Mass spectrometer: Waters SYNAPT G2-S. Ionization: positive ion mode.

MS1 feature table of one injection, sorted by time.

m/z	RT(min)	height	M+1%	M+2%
166.0862	11.86	2.9e2	-	-
252.1242	11.86	2.9e2	-	-
613.1858	11.94	7.4e2	-	-
266.9990	11.94	6.8e2	-	-
401.2343	11.94	6.3e2	-	-
236.1647	11.94	3.4e2	-	-
281.1844	11.94	3.1e2	-	-
211.9145	11.94	2.4e2	-	-
312.1653	12.00	1.2e3	-	-
252.1702	12.00	8.9e2	-	-
340.1976	12.00	7.3e2	-	-
153.0907	12.00	4.2e2	-	-
235.9131	12.00	4.2e2	-	-
750.5192	12.00	3.4e2	-	-
310.2008	12.06	1.2e3	-	-
429.2418	12.06	8.1e2	-	-
457.2691	12.06	4.7e2	-	-
170.1172	12.06	3.7e2	-	-
153.8605	12.06	3.5e2	-	-
208.1317	12.06	3.1e2	-	-
503.1103	12.06	3.0e2	-	-
228.0899	12.14	8.5e2	-	-
127.0729	12.14	6.7e2	-	-
164.0921	12.14	4.0e2	-	-
125.1119	12.14	3.8e2	-	-
135.0799	12.14	3.6e2	-	-
139.1228	12.14	3.5e2	-	-
249.1958	12.14	3.5e2	-	-
564.3558	12.14	3.0e2	-	-
375.0978	12.19	6.0e2	-	-
402.0727	12.19	4.4e2	-	-
212.8429	12.19	3.9e2	-	-
118.0650	12.19	3.8e2	-	-
187.1263	12.19	3.4e2	-	-
228.1015	12.19	3.0e2	-	-
196.8785	12.19	2.8e2	-	-
125.0602	12.19	2.8e2	-	-
307.0475	12.27	7.3e2	-	-
178.1435	12.27	6.3e2	-	-
290.1739	12.27	5.8e2	-	-
234.1847	12.27	3.5e2	-	-
800.2522	12.27	3.5e2	-	-
119.0897	12.27	3.0e2	-	-
477.2950	12.27	2.8e2	-	-
209.1670	12.33	1.2e3	-	-
297.2167	12.33	8.3e2	-	-
221.0871	12.33	5.3e2	-	-
122.0807	12.33	3.7e2	-	-
181.9990	12.33	3.5e2	-	-
161.0975	12.33	2.4e2	-	-
104.1074	12.41	7.3e2	-	-
322.2121	12.41	6.0e2	-	-
608.3829	12.41	4.1e2	-	-
265.0326	12.41	3.9e2	-	-
127.0391	12.47	1.2e3	-	-
328.6947	12.47	1.1e3	-	-
357.0674	12.47	9.2e2	-	-
299.0190	12.47	8.7e2	-	-
343.2949	12.47	6.6e2	-	-
130.0490	12.47	6.0e2	-	-
359.1233	12.47	5.0e2	-	-
180.1023	12.47	4.5e2	-	-
432.2801	12.47	4.3e2	-	-
272.1702	12.47	4.0e2	-	-
273.1657	12.47	3.9e2	-	-
331.2064	12.47	3.7e2	-	-
251.0449	12.47	3.6e2	-	-
231.2508	12.47	3.5e2	-	-
800.2425	12.47	3.2e2	-	-
550.3402	12.47	3.1e2	-	-
182.0817	12.47	3.0e2	-	-
369.3833	12.47	2.9e2	-	-
251.1755	12.47	2.9e2	-	-
329.1940	12.53	1.0e3	-	-
264.0380	12.53	9.3e2	-	-
155.9779	12.53	9.0e2	-	-
375.0982	12.53	7.4e2	-	-
468.3877	12.53	5.4e2	-	-
181.1591	12.53	5.1e2	-	-
227.2012	12.53	5.1e2	-	-
324.3255	12.53	4.4e2	-	-
400.0367	12.53	4.0e2	-	-
226.1473	12.61	6.3e2	-	-
601.3263	12.61	5.9e2	-	-
239.1142	12.61	4.5e2	-	-
506.3159	12.61	3.1e2	-	-
722.5088	12.66	8.8e2	-	-
601.3341	12.66	7.4e2	51	-
178.0041	12.66	3.1e2	-	-
184.9929	12.74	7.4e2	-	-
207.0342	12.74	7.2e2	-	-
182.9879	12.74	4.9e2	-	-
280.1900	12.74	4.6e2	-	-
221.0839	12.74	4.1e2	-	-
343.0133	12.74	4.0e2	-	-
119.0886	12.74	3.6e2	-	-
446.1320	12.74	3.3e2	-	-
212.1639	12.74	3.2e2	-	-
506.2766	12.74	2.9e2	-	-
250.0925	12.80	9.0e2	-	-
112.1127	12.80	6.7e2	-	-
238.1803	12.80	4.9e2	-	-
836.2189	12.80	4.7e2	-	-
311.2064	12.80	3.6e2	-	-
344.2971	12.80	2.6e2	-	-
210.0886	12.88	8.6e2	-	-
184.9667	12.88	6.3e2	-	-
160.9015	12.88	5.5e2	-	-
325.2116	12.88	5.3e2	-	-
399.1427	12.88	4.9e2	-	-
343.2915	12.88	4.3e2	-	-
187.1457	12.88	4.1e2	-	-
285.0011	12.88	4.0e2	-	-
424.7384	12.88	3.3e2	-	-
371.3255	12.94	6.8e2	-	-
297.1445	12.94	6.3e2	-	-
296.2950	12.94	6.2e2	-	-
158.9506	12.94	6.0e2	-	-
613.1773	12.94	5.3e2	-	-
206.0326	12.94	5.0e2	-	-
764.2171	12.94	4.5e2	-	-
292.1918	12.94	4.1e2	-	-
163.9884	12.94	3.5e2	-	-
168.0473	12.94	3.3e2	-	-
178.1235	12.94	3.1e2	-	-
239.1514	12.94	3.0e2	-	-
299.0234	12.94	3.0e2	-	-
399.3577	12.94	2.7e2	-	-
133.1016	12.94	2.6e2	-	-
146.9809	13.00	4.8e2	-	-
135.1189	13.00	3.2e2	-	-
270.1363	13.00	2.4e2	-	-
259.2809	13.00	2.1e2	-	-
224.1278	13.08	7.8e2	-	-
307.2015	13.08	7.5e2	-	-
751.2309	13.08	5.8e2	-	-
225.1596	13.08	4.6e2	-	-
170.1282	13.08	4.3e2	-	-
171.9772	13.08	3.9e2	-	-
815.6955	13.08	2.9e2	-	-
103.9557	13.14	1.2e3	-	-
357.0636	13.14	4.6e2	-	-
512.4070	13.14	4.5e2	-	-
371.2278	13.14	4.3e2	-	-
266.9971	13.14	4.2e2	-	-
237.1590	13.14	3.6e2	-	-
204.1145	13.14	3.5e2	-	-
297.1402	13.14	3.3e2	-	-
445.2631	13.21	6.1e2	-	-
157.0429	13.21	3.4e2	-	-
322.2142	13.21	3.4e2	-	-
179.1175	13.21	3.1e2	-	-
266.1595	13.21	2.8e2	-	-
132.0783	13.21	2.3e2	-	-
520.3268	13.21	1.9e2	-	-
429.2386	13.27	7.2e2	-	-
103.0754	13.27	4.1e2	-	-
309.1896	13.27	3.7e2	-	-
154.0864	13.27	3.7e2	-	-
225.1464	13.27	3.5e2	-	-
125.1071	13.27	2.8e2	-	-
154.1227	13.27	2.3e2	-	-
838.2339	13.35	4.1e2	-	-
223.0633	13.35	3.7e2	-	-
209.2010	13.35	3.5e2	-	-
264.1945	13.35	2.9e2	-	-
175.1323	13.35	2.6e2	-	-
409.0606	13.35	2.0e2	-	-
345.0774	13.41	6.9e2	-	-
371.1005	13.41	4.5e2	-	-
170.1291	13.41	4.5e2	-	-
170.1176	13.41	3.2e2	-	-
266.9609	13.41	3.1e2	-	-
210.1126	13.41	3.0e2	-	-
164.0911	13.41	2.8e2	-	-
254.1381	13.41	2.6e2	-	-
164.1285	13.41	2.6e2	-	-
452.9772	13.41	2.4e2	-	-
191.1386	13.41	1.9e2	-	-
664.4532	13.47	6.5e2	-	-
538.1651	13.47	3.4e2	-	-
415.2531	13.47	3.2e2	-	-
283.0515	13.55	9.5e2	-	-
184.9932	13.55	8.1e2	-	-
762.2287	13.55	7.9e2	-	-
158.9594	13.55	7.3e2	-	-
600.4639	13.55	3.7e2	-	-
219.1875	13.55	3.6e2	-	-
367.0124	13.55	2.6e2	-	-
264.0397	13.60	9.3e2	-	-
356.9879	13.60	4.2e2	-	-
710.2040	13.60	4.0e2	-	-
752.2334	13.60	4.0e2	-	-
252.1228	13.60	3.5e2	-	-
750.5179	13.60	3.1e2	-	-
399.2499	13.60	2.9e2	-	-
139.0504	13.68	7.9e2	-	-
418.0452	13.68	7.2e2	-	-
195.0141	13.68	6.2e2	-	-
200.1289	13.68	5.6e2	-	-
